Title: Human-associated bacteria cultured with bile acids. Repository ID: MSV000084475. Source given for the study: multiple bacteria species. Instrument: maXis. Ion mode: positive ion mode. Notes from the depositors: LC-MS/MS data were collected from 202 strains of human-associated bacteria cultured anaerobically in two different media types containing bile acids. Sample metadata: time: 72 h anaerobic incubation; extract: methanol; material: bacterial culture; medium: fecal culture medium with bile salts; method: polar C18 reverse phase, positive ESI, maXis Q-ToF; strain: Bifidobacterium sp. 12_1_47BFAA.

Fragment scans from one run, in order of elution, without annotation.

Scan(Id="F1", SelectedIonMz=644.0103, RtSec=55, peaks={641.336: 100, 642.341: 46, 644.009: 26, 312.166: 16, 260.123: 15, 370.142: 15, 210.108: 14, 254.114: 13, 242.117: 13, 285.159: 13, 131.104: 12, 155.081: 12, 258.148: 11, 267.153: 11, 421.518: 11, 147.072: 10, 335.040: 9, 446.684: 9, 181.836: 9, 243.118: 9, 490.532: 8, 399.858: 8, 212.138: 8, 323.096: 8, 365.064: 8, 212.102: 8, 381.898: 8, 176.126: 8})

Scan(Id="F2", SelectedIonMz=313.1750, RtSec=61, peaks={84.080: 100, 255.146: 100, 140.109: 86, 127.086: 83, 110.071: 81, 141.100: 68, 240.091: 66, 197.108: 65, 122.069: 63, 129.102: 59, 165.057: 57, 95.059: 53, 225.140: 51, 268.141: 51, 249.146: 47, 159.078: 47, 178.088: 45, 235.113: 45, 205.075: 44, 183.110: 43, 264.135: 43, 160.080: 41, 265.125: 40, 266.167: 39, 269.144: 39, 311.157: 37, 186.062: 36, 222.069: 36})

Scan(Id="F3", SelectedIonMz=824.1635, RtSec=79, peaks={622.029: 100, 203.137: 25, 623.026: 18, 132.101: 14, 624.033: 6, 204.141: 5, 472.979: 3, 520.188: 3, 466.007: 3, 489.205: 3, 200.999: 3, 397.092: 3, 456.208: 3, 659.300: 3, 441.933: 3, 684.623: 3, 219.055: 3, 379.040: 3, 446.094: 3, 545.209: 3, 557.997: 3, 286.145: 3, 478.969: 3, 512.124: 3, 517.445: 3, 533.443: 3, 657.485: 3, 671.130: 3})

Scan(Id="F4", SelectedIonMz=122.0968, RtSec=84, peaks={105.070: 100, 103.054: 65, 79.054: 61, 95.049: 23, 77.038: 22, 104.057: 10, 105.046: 7, 91.052: 7, 106.070: 6, 107.076: 5, 118.969: 5, 97.081: 4, 79.984: 4, 78.031: 4, 80.990: 4, 103.949: 3, 96.994: 3, 76.027: 3, 94.073: 3, 99.943: 2})

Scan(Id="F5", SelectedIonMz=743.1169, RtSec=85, peaks={622.029: 100, 122.095: 30, 105.068: 23, 623.032: 15, 540.015: 5, 475.991: 5, 97.029: 4, 624.038: 4, 477.987: 4, 189.086: 3, 242.115: 3, 136.066: 3, 273.185: 3, 496.108: 3, 579.209: 3, 371.163: 3, 464.181: 3, 705.982: 3, 325.146: 3, 241.008: 3, 350.167: 2, 463.781: 2, 563.928: 2, 567.963: 2, 588.081: 2, 614.988: 2, 371.919: 2, 452.156: 2})

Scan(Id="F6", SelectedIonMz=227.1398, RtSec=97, peaks={180.113: 100, 152.118: 60, 181.113: 16, 136.956: 10, 182.121: 9, 141.104: 8, 153.121: 8, 95.058: 7, 85.086: 7, 114.103: 7, 87.029: 7, 82.063: 6, 100.934: 6, 198.117: 6, 110.097: 6, 181.955: 6, 135.948: 6, 172.111: 5, 161.109: 5, 166.087: 5, 139.939: 5, 84.954: 5, 133.027: 5, 203.943: 5, 86.095: 5, 206.085: 5, 143.063: 4, 156.110: 4})

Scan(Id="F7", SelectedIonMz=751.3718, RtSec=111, peaks={751.373: 100, 301.180: 41, 434.058: 16, 169.100: 15, 526.301: 13, 469.274: 11, 439.991: 11, 110.072: 11, 283.184: 11, 245.963: 10, 441.090: 10, 132.068: 10, 373.046: 10, 566.726: 10, 748.286: 10, 304.161: 10, 652.028: 9, 653.289: 9, 266.073: 9, 536.283: 9, 618.984: 9, 172.110: 8, 658.209: 8, 226.121: 8, 424.153: 8, 226.086: 8, 394.163: 8, 256.099: 8})

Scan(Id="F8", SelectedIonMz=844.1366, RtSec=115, peaks={622.029: 100, 623.041: 16, 223.105: 11, 507.720: 6, 533.189: 6, 489.657: 5, 540.017: 5, 231.171: 5, 659.195: 5, 407.480: 4, 474.542: 4, 468.211: 4, 488.036: 4, 269.037: 4, 438.140: 4, 189.089: 4, 447.923: 4, 501.060: 4, 510.210: 4, 223.995: 4, 205.098: 4, 483.039: 4, 627.174: 4, 268.173: 4, 421.915: 4, 86.060: 4, 253.150: 4, 808.279: 4})

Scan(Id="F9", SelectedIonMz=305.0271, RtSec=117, peaks={184.007: 100, 215.979: 56, 165.995: 23, 86.095: 23, 155.976: 22, 197.968: 19, 132.102: 15, 173.983: 11, 245.131: 10, 145.058: 9, 161.967: 8, 185.012: 7, 173.059: 7, 223.989: 5, 175.981: 5, 186.006: 4, 217.135: 4, 217.974: 4, 189.130: 3, 178.134: 3, 143.119: 3, 99.054: 3, 139.093: 3, 216.985: 3, 243.886: 3, 293.178: 3, 94.029: 3, 154.100: 3})

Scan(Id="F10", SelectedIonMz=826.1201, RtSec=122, peaks={622.030: 100, 188.071: 30, 623.032: 13, 205.098: 12, 540.007: 2})

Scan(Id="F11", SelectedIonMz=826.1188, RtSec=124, peaks={622.029: 100, 188.071: 30, 205.098: 14, 623.033: 13, 189.074: 5})

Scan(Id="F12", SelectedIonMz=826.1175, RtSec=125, peaks={622.029: 100, 188.071: 35, 623.036: 15, 205.098: 15, 189.073: 3, 206.096: 3})

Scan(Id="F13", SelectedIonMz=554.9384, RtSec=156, peaks={554.938: 100, 102.055: 87, 120.080: 80, 201.123: 64, 426.870: 58, 129.102: 55, 183.145: 55, 86.095: 54, 503.745: 48, 553.315: 45, 136.077: 40, 230.113: 40, 549.936: 40, 426.201: 38, 528.272: 38, 390.188: 35, 112.089: 34, 437.250: 33, 422.189: 32, 241.127: 32, 169.096: 31, 236.118: 31, 500.289: 31, 286.174: 30, 446.200: 30, 215.140: 30, 212.115: 29, 375.153: 29})

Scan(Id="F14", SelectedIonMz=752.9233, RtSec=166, peaks={344.182: 100, 215.138: 86, 653.367: 46, 453.243: 33, 654.365: 29, 357.180: 29, 494.299: 28, 625.380: 25, 621.332: 23, 197.127: 22, 711.919: 21, 316.185: 21, 540.279: 21, 444.248: 20, 640.255: 20, 436.212: 20, 588.310: 19, 263.107: 18, 408.195: 18, 635.327: 18, 437.196: 17, 649.142: 16, 750.357: 16, 750.424: 16, 298.131: 16, 326.175: 16, 371.407: 16, 728.863: 16})

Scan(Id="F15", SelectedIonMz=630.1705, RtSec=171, peaks={303.087: 100, 331.099: 59, 476.119: 27, 304.090: 20, 325.070: 18, 85.028: 9, 487.128: 8, 359.041: 8, 483.110: 8, 377.058: 7, 401.076: 7, 153.020: 7, 522.104: 7, 419.058: 6, 503.093: 6, 219.017: 5, 413.127: 5, 328.052: 5, 305.108: 4, 366.189: 4, 477.109: 4, 173.093: 4, 177.054: 4, 521.094: 4, 197.128: 4, 286.174: 4, 449.159: 4, 335.093: 4})

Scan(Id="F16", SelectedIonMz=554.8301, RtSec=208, peaks={86.096: 100, 120.079: 41, 183.155: 39, 136.069: 35, 349.198: 33, 342.182: 32, 382.700: 31, 383.708: 30, 453.257: 28, 266.921: 28, 372.988: 28, 320.683: 26, 217.128: 26, 352.014: 26, 369.987: 26, 159.063: 25, 484.107: 25, 220.892: 24, 344.201: 24, 388.884: 24, 413.143: 24, 477.021: 24, 347.704: 24, 493.186: 24, 537.011: 24, 113.008: 23, 184.151: 23, 214.126: 23})

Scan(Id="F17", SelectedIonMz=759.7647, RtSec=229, peaks={261.162: 100, 86.096: 86, 140.069: 70, 233.166: 47, 262.170: 37, 231.171: 26, 677.975: 20, 183.150: 20, 688.352: 18, 143.125: 16, 374.243: 16, 383.082: 16, 607.388: 14, 612.998: 14, 346.908: 13, 506.254: 13, 564.027: 13, 120.079: 13, 548.724: 13, 211.146: 12, 423.257: 12, 447.286: 12, 171.079: 11, 737.450: 11, 181.105: 11, 234.174: 11, 584.905: 11, 710.380: 11})

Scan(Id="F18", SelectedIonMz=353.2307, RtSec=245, peaks={353.228: 100, 100.970: 15, 152.055: 10, 167.086: 9, 197.137: 8, 225.164: 8, 191.064: 8, 298.990: 8, 335.150: 8, 219.095: 7, 276.033: 7, 167.940: 7, 137.983: 7, 266.046: 7, 300.931: 7, 184.084: 7, 294.105: 7, 345.059: 7, 131.980: 6, 229.029: 6, 253.196: 6, 331.212: 6, 223.096: 6, 249.113: 6, 262.009: 6, 280.106: 6, 105.069: 6, 241.110: 6})

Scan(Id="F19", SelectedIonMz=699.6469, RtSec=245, peaks={387.203: 100, 369.192: 75, 644.015: 31, 231.168: 17, 388.217: 16, 520.923: 13, 136.075: 13, 351.216: 12, 415.233: 11, 672.419: 11, 449.162: 10, 586.795: 10, 297.189: 10, 358.090: 9, 559.835: 9, 596.489: 9, 659.780: 9, 247.083: 9, 620.628: 9, 688.883: 8, 273.091: 8, 681.422: 8, 197.129: 8, 476.235: 8, 512.667: 8, 631.864: 8, 269.109: 8, 324.231: 8})

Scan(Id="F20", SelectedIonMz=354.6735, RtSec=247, peaks={233.190: 100, 234.195: 13, 120.010: 4, 272.891: 4, 140.975: 4, 159.116: 4, 107.086: 4, 142.942: 3, 231.061: 3, 321.254: 3, 279.145: 3, 266.902: 3, 315.164: 3, 235.067: 3, 197.105: 3, 111.080: 3, 125.997: 3, 153.014: 3, 196.139: 3, 218.155: 3, 235.173: 3, 136.920: 3, 270.902: 3, 201.156: 2, 247.167: 2, 253.204: 2, 278.932: 2, 123.033: 2})

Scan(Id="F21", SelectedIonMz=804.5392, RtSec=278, peaks={804.550: 100, 184.073: 16, 327.967: 15, 510.437: 15, 195.006: 14, 120.070: 13, 506.321: 13, 411.822: 12, 558.043: 12, 614.577: 12, 243.130: 12, 630.298: 11, 347.825: 11, 387.002: 11, 285.988: 11, 560.514: 11, 273.051: 10, 345.951: 10, 289.030: 10, 520.846: 10, 612.928: 10, 688.329: 10, 276.824: 9, 564.778: 9, 269.002: 9, 407.858: 9, 655.291: 9, 695.962: 9})

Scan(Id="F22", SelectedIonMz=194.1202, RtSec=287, peaks={135.044: 100, 107.048: 53, 192.100: 14, 90.901: 13, 118.922: 11, 134.942: 9, 161.941: 9, 116.995: 9, 155.973: 8, 137.959: 8, 167.035: 8, 168.926: 8, 172.955: 8, 95.085: 8, 138.948: 8, 141.971: 8, 105.002: 7, 136.932: 7, 110.057: 7, 186.939: 7, 136.046: 7, 149.103: 6, 152.906: 6, 112.930: 6, 161.091: 5, 126.971: 5, 109.988: 4, 165.902: 4})

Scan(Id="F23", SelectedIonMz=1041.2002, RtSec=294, peaks={632.413: 100, 632.915: 78, 855.530: 70, 373.274: 60, 633.417: 40, 355.264: 32, 856.532: 32, 817.584: 24, 818.587: 18, 374.278: 18, 623.407: 17, 633.917: 15, 623.909: 14, 857.537: 11, 837.556: 9, 837.061: 9, 836.555: 8, 356.267: 7, 799.573: 7, 634.418: 7, 614.911: 6, 800.579: 5, 614.408: 5, 858.553: 4, 391.286: 3, 819.604: 3, 838.522: 2, 781.547: 2})

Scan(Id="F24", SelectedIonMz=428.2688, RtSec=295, peaks={355.263: 100, 356.266: 26, 373.277: 8, 245.155: 6, 411.224: 6, 357.272: 5, 199.148: 4, 213.164: 4, 159.117: 4, 337.253: 3, 319.243: 3, 374.279: 3, 227.178: 2, 227.141: 2, 161.133: 2, 145.101: 2, 261.185: 2})

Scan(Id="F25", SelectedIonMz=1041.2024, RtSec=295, peaks={632.414: 100, 632.913: 82, 373.273: 72, 855.530: 63, 633.417: 34, 856.533: 34, 355.267: 29, 817.579: 28, 374.277: 17, 836.556: 17, 818.584: 16, 633.916: 15, 857.530: 11, 799.569: 9, 624.408: 9, 837.057: 8, 623.919: 8, 623.405: 8, 614.898: 6, 634.409: 5, 837.565: 4, 800.577: 4, 838.515: 4, 859.531: 4, 837.519: 3, 605.391: 3, 819.584: 3, 858.529: 3})

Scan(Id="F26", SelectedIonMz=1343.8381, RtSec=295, peaks={839.564: 100, 840.567: 48, 431.277: 41, 841.567: 14, 432.281: 11, 842.568: 4})

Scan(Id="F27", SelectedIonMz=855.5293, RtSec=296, peaks={855.530: 100, 465.253: 54, 447.248: 41, 448.245: 13, 483.259: 12, 355.259: 6, 466.263: 5, 597.332: 4, 449.237: 4, 467.256: 4, 411.221: 3, 789.514: 3, 484.257: 3, 688.830: 3, 253.194: 3, 514.685: 3, 431.278: 3, 187.155: 2, 78.037: 2, 632.920: 2, 333.879: 2, 453.276: 2, 445.190: 2, 738.823: 2, 773.880: 2, 453.240: 2, 482.127: 2, 652.408: 2})

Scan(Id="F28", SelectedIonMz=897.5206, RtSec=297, peaks={489.235: 100, 491.232: 43, 490.242: 42, 453.264: 22, 431.280: 19, 355.261: 14, 651.388: 8, 465.248: 7, 855.524: 6, 492.243: 6, 80.946: 5, 373.280: 5, 432.289: 5, 356.260: 5, 856.545: 5, 471.278: 5, 451.853: 4, 606.857: 4, 448.247: 4, 485.292: 4, 861.546: 4, 433.292: 3, 897.519: 3, 482.226: 3, 353.246: 3, 589.279: 3, 698.360: 3, 651.913: 3})

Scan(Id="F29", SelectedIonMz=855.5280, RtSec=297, peaks={855.525: 100, 465.254: 74, 447.243: 50, 466.258: 16, 483.262: 14, 448.247: 11, 484.260: 10, 432.285: 8, 373.279: 7, 467.262: 7, 355.279: 6, 453.246: 5, 356.270: 5, 431.202: 5, 431.281: 4, 654.847: 4, 785.281: 4, 669.364: 4, 467.213: 4, 753.817: 4, 740.837: 4, 761.236: 4, 263.019: 4, 297.189: 4, 453.190: 4, 241.136: 4, 465.474: 4, 579.832: 4})

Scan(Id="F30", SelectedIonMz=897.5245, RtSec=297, peaks={489.237: 100, 491.230: 26, 490.241: 23, 431.279: 20, 355.267: 12, 492.237: 11, 432.285: 10, 453.258: 9, 855.534: 7, 465.254: 6, 545.230: 5, 456.241: 4, 677.212: 4, 861.540: 4, 857.548: 4, 658.800: 4, 451.237: 4, 455.229: 4, 373.300: 3, 364.129: 3, 630.679: 3, 455.277: 3, 484.301: 3, 616.142: 3, 438.740: 3, 897.538: 3, 564.248: 3, 761.331: 3})

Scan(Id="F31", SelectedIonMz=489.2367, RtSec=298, peaks={465.252: 100, 447.245: 69, 453.255: 39, 429.231: 34, 431.279: 30, 411.221: 23, 483.261: 21, 448.236: 20, 466.258: 16, 456.250: 16, 80.946: 16, 433.245: 14, 337.255: 13, 95.089: 13, 338.198: 13, 454.269: 12, 465.757: 11, 439.240: 11, 355.258: 11, 380.991: 10, 432.277: 10, 199.149: 9, 430.232: 9, 227.181: 8, 107.093: 8, 135.116: 8, 343.094: 8, 438.221: 8})

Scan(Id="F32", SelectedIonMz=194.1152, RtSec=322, peaks={135.045: 100, 107.051: 24, 194.119: 12, 108.052: 9, 151.062: 8, 136.056: 7, 84.080: 5, 171.851: 5, 90.907: 5, 160.105: 5, 133.976: 4, 192.136: 4, 132.904: 4, 136.921: 4, 155.972: 4, 100.020: 4, 107.958: 4, 108.973: 2})

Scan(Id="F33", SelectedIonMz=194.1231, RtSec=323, peaks={135.045: 100, 107.050: 65, 136.930: 14, 84.938: 12, 146.031: 10, 100.075: 10, 172.950: 10, 84.960: 9, 109.958: 9, 115.944: 9, 79.054: 8, 139.069: 8, 188.970: 8, 136.077: 8, 133.065: 8, 136.050: 7, 77.036: 7, 167.041: 7, 177.915: 7, 183.914: 5, 80.949: 5, 162.894: 5})

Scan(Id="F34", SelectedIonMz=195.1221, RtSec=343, peaks={135.043: 100, 107.049: 50, 138.949: 14, 98.058: 12, 84.959: 10, 136.934: 8, 161.101: 8, 182.043: 7, 111.983: 7, 118.945: 7, 95.083: 6, 186.936: 6, 76.928: 6, 136.048: 6, 89.036: 6, 100.934: 6, 183.982: 5, 162.878: 4, 81.959: 4, 178.130: 3})

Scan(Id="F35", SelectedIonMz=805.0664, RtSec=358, peaks={415.282: 100, 416.286: 20, 433.293: 16, 357.280: 6, 608.421: 6, 608.922: 4, 434.296: 3, 417.288: 2, 609.423: 2})

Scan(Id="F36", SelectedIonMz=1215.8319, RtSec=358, peaks={823.541: 100, 824.543: 51, 825.546: 14, 431.256: 5, 826.548: 4, 829.555: 2})

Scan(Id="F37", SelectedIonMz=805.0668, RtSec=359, peaks={415.282: 100, 416.286: 21, 433.293: 18, 357.279: 7, 608.420: 5, 434.298: 4, 608.923: 3, 413.266: 2, 417.289: 2, 358.281: 2})

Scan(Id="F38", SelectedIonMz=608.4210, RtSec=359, peaks={357.279: 100, 358.279: 27, 449.256: 22, 431.247: 16, 467.267: 15, 450.258: 5, 339.267: 5, 432.249: 4, 275.201: 4, 468.271: 4, 215.178: 4, 359.292: 4, 247.170: 3, 608.422: 3, 403.768: 3, 175.148: 3, 394.766: 3, 163.148: 3, 421.773: 2, 412.271: 2, 149.132: 2, 221.153: 2, 413.234: 2, 83.082: 2, 207.141: 2, 195.135: 2})

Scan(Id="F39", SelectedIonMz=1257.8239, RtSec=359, peaks={473.240: 100, 475.240: 29, 474.243: 24, 476.236: 6, 865.531: 4, 866.542: 3, 867.531: 3, 437.270: 2})

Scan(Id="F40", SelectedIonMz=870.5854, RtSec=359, peaks={337.274: 100, 478.294: 92, 460.285: 28, 338.278: 26, 479.298: 20, 475.242: 12, 461.290: 10, 216.064: 10, 306.283: 7, 437.268: 7, 438.269: 7, 473.238: 7, 476.239: 6, 263.243: 6, 474.247: 6, 357.274: 6, 676.373: 4, 198.052: 4, 417.255: 4, 173.016: 3, 264.237: 3, 476.798: 3, 339.282: 3, 420.194: 3, 483.202: 3, 477.748: 3, 482.358: 3, 471.733: 3})

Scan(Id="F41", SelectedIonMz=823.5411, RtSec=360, peaks={823.537: 100, 437.193: 18, 449.257: 16, 431.264: 11, 821.525: 11, 432.258: 11, 627.408: 9, 467.269: 9, 415.288: 8, 629.379: 7, 450.707: 6, 624.469: 6, 712.850: 6, 184.082: 6, 769.402: 6, 429.213: 5, 571.299: 5, 779.141: 5, 450.250: 5, 466.237: 5, 467.211: 5, 581.194: 5, 412.198: 4, 363.295: 4, 510.222: 4, 702.847: 4, 808.541: 4, 438.268: 4})

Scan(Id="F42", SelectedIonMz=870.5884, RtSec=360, peaks={478.293: 100, 337.275: 76, 479.298: 33, 475.242: 32, 460.281: 30, 338.278: 25, 474.243: 20, 476.243: 18, 473.242: 17, 306.284: 13, 417.246: 11, 358.282: 10, 437.275: 9, 475.788: 9, 308.285: 9, 654.367: 9, 461.293: 8, 466.792: 8, 216.059: 8, 263.240: 8, 387.146: 7, 489.747: 7, 626.886: 7, 86.101: 7, 639.370: 7, 460.247: 6, 477.909: 6, 520.334: 6})

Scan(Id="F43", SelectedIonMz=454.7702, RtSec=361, peaks={415.281: 100, 357.278: 34, 416.290: 29, 433.294: 17, 431.251: 11, 358.283: 11, 449.245: 8, 339.267: 8, 247.170: 6, 181.122: 5, 421.286: 5, 342.948: 5, 145.108: 5, 249.115: 4, 434.302: 4, 321.272: 4, 432.239: 4, 135.119: 4, 164.156: 4, 313.227: 4, 165.127: 4, 261.183: 4, 413.265: 3, 431.745: 3, 244.217: 3, 417.299: 3, 95.077: 3, 110.104: 3})

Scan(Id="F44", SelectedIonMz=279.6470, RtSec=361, peaks={104.106: 100, 184.073: 84, 225.133: 50, 112.993: 47, 162.947: 42, 240.100: 32, 86.095: 28, 234.141: 27, 198.968: 25, 139.030: 22, 95.087: 21, 120.092: 20, 216.979: 19, 228.978: 18, 131.002: 17, 206.056: 16, 237.139: 15, 102.924: 15, 224.100: 15, 180.952: 14, 181.027: 14, 167.038: 13, 169.088: 13, 190.967: 12, 146.060: 12, 159.047: 12, 259.107: 12, 216.131: 12})

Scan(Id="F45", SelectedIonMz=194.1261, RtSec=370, peaks={107.049: 100, 135.044: 46, 105.075: 18, 109.993: 11, 133.100: 10, 95.084: 8, 167.922: 8, 172.978: 8, 136.044: 7, 149.064: 7, 135.018: 7, 121.103: 7, 118.921: 6, 116.929: 6, 120.959: 5, 160.908: 5, 188.930: 5, 192.175: 5})

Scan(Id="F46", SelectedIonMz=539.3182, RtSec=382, peaks={539.320: 100, 340.321: 6, 317.154: 5, 381.315: 4, 336.174: 4, 97.048: 4, 485.278: 4, 179.179: 4, 259.074: 3, 315.128: 3, 400.055: 3, 467.217: 3, 537.249: 3, 132.985: 3, 246.117: 3, 380.013: 3, 283.267: 3, 185.045: 2, 295.222: 2, 313.002: 2, 316.188: 2, 535.396: 2, 326.053: 2, 443.145: 2, 275.039: 2, 521.385: 2, 146.982: 2, 184.891: 2})

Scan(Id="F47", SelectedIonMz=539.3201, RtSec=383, peaks={539.319: 100, 330.001: 10, 255.137: 8, 327.144: 8, 121.105: 6, 366.809: 6, 483.256: 6, 263.193: 6, 503.353: 6, 354.220: 5, 282.047: 5, 442.023: 5, 455.994: 5, 217.120: 5, 256.265: 5, 264.240: 5, 99.116: 5, 97.101: 5, 105.068: 5, 146.983: 4, 438.197: 4, 537.150: 4, 474.091: 4, 299.028: 4, 485.270: 4, 323.348: 3, 537.255: 3, 386.159: 3})

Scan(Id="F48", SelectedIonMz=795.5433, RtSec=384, peaks={795.545: 100, 184.073: 12, 452.964: 10, 247.178: 10, 133.029: 9, 527.174: 8, 157.923: 8, 200.050: 8, 460.378: 8, 466.184: 8, 403.222: 7, 402.020: 7, 285.845: 7, 655.267: 6, 422.837: 6, 326.945: 6, 703.216: 6, 80.946: 6, 222.180: 6, 354.252: 6, 485.259: 6, 519.044: 6, 354.020: 6, 685.207: 6, 728.969: 6, 258.002: 5, 382.845: 5, 793.379: 5})

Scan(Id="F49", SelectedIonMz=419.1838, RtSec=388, peaks={419.184: 100, 321.144: 47, 173.013: 12, 285.100: 11, 356.265: 11, 264.269: 10, 319.020: 10, 190.165: 10, 146.983: 10, 203.047: 9, 90.018: 9, 323.822: 9, 330.777: 9, 180.955: 9, 153.054: 8, 315.071: 7, 186.914: 7, 159.113: 6, 222.062: 6, 416.263: 5, 394.311: 5})

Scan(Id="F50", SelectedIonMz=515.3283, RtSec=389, peaks={515.322: 100, 197.921: 16, 90.978: 13, 321.239: 12, 184.053: 11, 169.096: 10, 345.249: 10, 416.217: 10, 231.983: 9, 132.030: 9, 389.141: 9, 340.198: 8, 423.202: 8, 457.234: 8, 147.003: 8, 339.127: 7, 353.230: 7, 459.259: 7, 168.063: 7, 341.143: 7, 298.189: 7, 317.196: 7, 80.946: 7, 222.118: 7, 265.928: 7, 344.219: 7, 437.121: 7, 443.241: 7})

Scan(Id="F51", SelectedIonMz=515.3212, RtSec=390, peaks={515.319: 100, 206.052: 19, 196.918: 13, 213.054: 11, 335.133: 9, 83.084: 9, 154.960: 9, 300.051: 8, 400.712: 7, 184.894: 7, 270.109: 7, 471.224: 7, 152.081: 7, 309.047: 7, 289.101: 6, 343.228: 6, 190.052: 6, 287.036: 6, 513.469: 6, 414.351: 6, 183.928: 6, 292.125: 6, 323.090: 5, 393.328: 5, 168.169: 5, 190.998: 5, 473.264: 5, 168.980: 5})
